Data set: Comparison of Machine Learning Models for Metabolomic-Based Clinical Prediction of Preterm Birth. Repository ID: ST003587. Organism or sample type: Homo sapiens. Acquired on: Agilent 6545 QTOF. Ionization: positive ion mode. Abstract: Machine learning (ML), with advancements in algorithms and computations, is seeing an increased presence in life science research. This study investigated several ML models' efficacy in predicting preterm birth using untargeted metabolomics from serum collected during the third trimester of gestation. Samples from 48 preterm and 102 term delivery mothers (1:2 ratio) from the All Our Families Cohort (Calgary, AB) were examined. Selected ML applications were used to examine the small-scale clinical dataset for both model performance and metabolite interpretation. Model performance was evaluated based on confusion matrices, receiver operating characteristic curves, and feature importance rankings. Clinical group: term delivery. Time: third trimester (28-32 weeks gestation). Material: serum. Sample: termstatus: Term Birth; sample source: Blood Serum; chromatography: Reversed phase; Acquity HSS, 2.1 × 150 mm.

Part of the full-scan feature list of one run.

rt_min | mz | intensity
4.90 | 162.089 | 9.7e2
4.90 | 753.939 | 6.9e2
4.91 | 315.134 | 5.3e2
4.91 | 899.533 | 1.5e3
4.91 | 167.107 | 1.0e3
4.92 | 538.809 | 1.4e3
4.92 | 844.491 | 5.3e2
4.92 | 583.853 | 5.6e2
4.93 | 233.079 | 3.1e3
4.93 | 221.078 | 1.8e3
4.93 | 516.827 | 1.0e3
4.93 | 865.507 | 6.5e2
4.93 | 281.185 | 5.7e2
4.93 | 265.141 | 5.6e2
4.93 | 525.303 | 1.1e3
4.94 | 199.094 | 2.5e3
4.94 | 706.414 | 7.4e2
4.94 | 481.276 | 6.2e2
4.94 | 920.540 | 6.2e2
4.94 | 128.547 | 5.2e2
4.95 | 243.120 | 3.7e3
4.95 | 340.178 | 1.8e3
4.95 | 594.344 | 1.4e3
4.95 | 657.368 | 1.4e3
4.95 | 803.478 | 5.9e2
4.95 | 649.877 | 1.4e3
4.95 | 199.131 | 7.3e2
4.95 | 638.885 | 6.9e2
4.95 | 628.395 | 5.7e2
4.95 | 345.187 | 5.2e2
4.96 | 572.360 | 8.8e2
4.97 | 109.064 | 2.8e3
4.97 | 490.321 | 2.7e3
4.97 | 169.086 | 2.4e3
4.97 | 705.413 | 1.6e3
4.97 | 329.156 | 1.2e3
4.97 | 183.101 | 8.7e2
4.97 | 178.087 | 7.1e2
4.97 | 694.417 | 6.5e2
4.97 | 639.387 | 6.3e2
4.97 | 275.125 | 5.6e2
4.97 | 206.087 | 5.6e2
4.97 | 256.123 | 5.3e2
4.97 | 265.104 | 1.4e3
4.97 | 238.143 | 9.1e2
4.97 | 288.033 | 8.0e2
4.97 | 251.088 | 5.8e2
4.98 | 636.371 | 8.2e2
4.98 | 566.330 | 7.2e2
4.98 | 435.218 | 5.7e2
4.98 | 359.166 | 5.7e2
4.98 | 705.913 | 1.2e3
4.98 | 650.381 | 1.1e3
4.99 | 465.265 | 1.9e3
4.99 | 627.895 | 7.8e2
4.99 | 210.110 | 7.1e2
4.99 | 802.480 | 6.3e2
4.99 | 814.482 | 8.5e2
4.99 | 742.302 | 5.6e2
4.99 | 873.517 | 5.5e2
5.00 | 165.089 | 1.5e3
5.00 | 196.094 | 8.7e2
5.00 | 683.426 | 6.9e2
5.01 | 760.945 | 1.4e3
5.01 | 207.099 | 2.1e3
5.01 | 281.099 | 1.2e3
5.02 | 271.115 | 1.7e3
5.02 | 816.980 | 1.6e3
5.02 | 747.439 | 5.8e2
5.02 | 692.412 | 5.3e2
5.02 | 768.455 | 5.4e2
5.03 | 372.225 | 1.0e3
5.03 | 175.073 | 9.9e2
5.03 | 219.062 | 9.3e2
5.03 | 109.101 | 3.1e3
5.03 | 105.033 | 1.0e3
5.03 | 701.394 | 7.0e2
5.04 | 362.190 | 1.6e3
5.04 | 872.013 | 1.3e3
5.04 | 761.948 | 7.0e2
5.04 | 925.549 | 5.7e2
5.04 | 816.480 | 1.7e3
5.04 | 138.531 | 5.8e2
5.04 | 712.418 | 5.6e2
5.04 | 767.953 | 5.2e2
5.05 | 153.091 | 3.5e3
5.05 | 171.101 | 1.4e3
5.05 | 125.541 | 1.3e3
5.05 | 188.128 | 8.1e2
5.05 | 93.070 | 5.4e2
5.06 | 983.080 | 1.1e3
5.06 | 215.127 | 1.0e3
5.06 | 361.182 | 9.3e2
5.06 | 185.048 | 5.8e2
5.06 | 114.091 | 1.1e3
5.06 | 257.099 | 1.0e3
5.06 | 155.070 | 7.7e2
5.07 | 247.093 | 2.5e3
5.07 | 872.516 | 1.8e3
5.07 | 158.063 | 5.4e2
